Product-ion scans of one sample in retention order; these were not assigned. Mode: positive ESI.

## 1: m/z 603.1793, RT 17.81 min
dominant (60-100%) | 247.1774	265.2066
major (25-60%) | 263.2823	315.1178	367.1464	455.2613	467.1780	487.3355	511.6674	512.5626	529.5343	539.0940	545.3713	547.3842	555.3958	558.2671	560.1061	561.2649	580.6211	584.2573	591.5487	592.1664	594.7097
minor (5-25%) | 205.1315	319.2361	335.1344	339.1863	387.2867	452.1156	500.0531	527.2610	560.8678	583.5880	584.5056	588.8156	592.8135

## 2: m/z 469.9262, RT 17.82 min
dominant (60-100%) | 328.1704	339.1128
major (25-60%) | 300.7911	329.1864	335.1915	337.1987	386.2015	399.2204	413.2764	426.8710	435.1685	440.2825	442.3156
minor (5-25%) | 198.9871	209.0702	239.0182	266.2576	299.2612	323.1933	325.2516	329.7473	372.2204	385.7290	387.2114	392.2282	405.2397	407.2961	414.7700	425.7552	426.2627	432.7137	433.8102	434.2414	446.7433	447.2712	451.3231

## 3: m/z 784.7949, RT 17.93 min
dominant (60-100%) | 501.3203
major (25-60%) | 499.2560	503.3515	527.3160	601.5190	602.4803	605.5677	625.3825	676.3333	677.3959	761.8707	764.6185	765.3600	766.3148	774.4200	782.4728
minor (5-25%) | 461.8971	502.4265	513.0532	523.3690	599.5587	603.2828	612.5848	643.6059	719.5831	723.5242	736.5299	738.4390	741.9200	742.3972	760.8267	762.5098	765.7593	767.5096	776.4103	781.4906

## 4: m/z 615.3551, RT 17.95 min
dominant (60-100%) | 597.4102
minor (5-25%) | 325.2664	329.3371	337.2722	339.2662	351.1885	361.3555	362.2179	375.3554	385.3581	417.2948	477.3634	489.3900	491.3773	499.3081	503.2823	505.3910	517.4642	521.4707	523.3827	524.4799	528.3931	531.3680	541.4578	545.3119	552.0537	553.4547	557.3856	559.4807	571.5085	595.2858	598.3352	598.5508	604.1392	606.4206	607.1842

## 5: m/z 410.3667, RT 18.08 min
dominant (60-100%) | 190.0334	283.1256
major (25-60%) | 162.0864	289.0968
minor (5-25%) | 134.0992	284.1602
trace (0-5%) | 191.0606

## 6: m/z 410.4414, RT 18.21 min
dominant (60-100%) | 190.0622	283.1347
minor (5-25%) | 134.0895	162.0765	191.0672	284.1674	288.7470	289.0743

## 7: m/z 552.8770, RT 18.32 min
dominant (60-100%) | 361.8911
minor (5-25%) | 359.9454	362.9115	453.2268	455.1978	473.1664	474.0250	474.9500	476.0953	489.6582	490.2772	490.9698	491.4818	491.9418	492.3197	492.5512	493.0739	493.4288	493.7170	494.0855	494.5215	497.9899	507.2122	509.6754	521.4283	522.6694	523.2061	523.5269	523.8915	529.9886
trace (0-5%) | 495.1336	496.6988	507.8247	510.2794	525.7620	527.6305

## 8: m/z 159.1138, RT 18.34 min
dominant (60-100%) | 141.9669	149.9033
major (25-60%) | 114.9827
minor (5-25%) | 102.0969	113.0832	138.9905	139.9715	141.0553

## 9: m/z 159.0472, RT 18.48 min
dominant (60-100%) | 149.9437
major (25-60%) | 141.9252
minor (5-25%) | 113.0141	115.0074	137.9147	140.9920	142.0405	153.8967	156.9155

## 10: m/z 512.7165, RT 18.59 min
dominant (60-100%) | 485.6907	492.7609	494.5494	503.8900
major (25-60%) | 455.1590	471.6972	472.3506	475.2194	481.4141	486.1350	486.8995	487.9758	488.4267	488.8103	489.3584	489.6733	490.3221	490.7445	491.0072	491.2766	491.9083	492.1997	492.4322	493.8810	495.2506	496.2086	496.6079	502.0668	502.7018	503.5131	504.1231	504.4986	505.0161	506.0667	506.5298	510.6920

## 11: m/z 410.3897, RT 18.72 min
dominant (60-100%) | 283.1790
major (25-60%) | 162.0558	190.0609
minor (5-25%) | 134.1097	284.1681	289.0960
trace (0-5%) | 163.1101	191.0618

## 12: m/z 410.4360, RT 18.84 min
dominant (60-100%) | 283.1313
major (25-60%) | 162.1240	190.0357
minor (5-25%) | 134.1191	191.0840	284.1375	289.1071

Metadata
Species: Fungi
MS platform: amaZon X
Preparation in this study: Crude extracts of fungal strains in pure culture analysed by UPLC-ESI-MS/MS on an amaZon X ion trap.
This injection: method: UPLC-ESI-MS/MS, amaZon X; setting: root endosphere isolate; material: crude extract of pure fungal culture
Project: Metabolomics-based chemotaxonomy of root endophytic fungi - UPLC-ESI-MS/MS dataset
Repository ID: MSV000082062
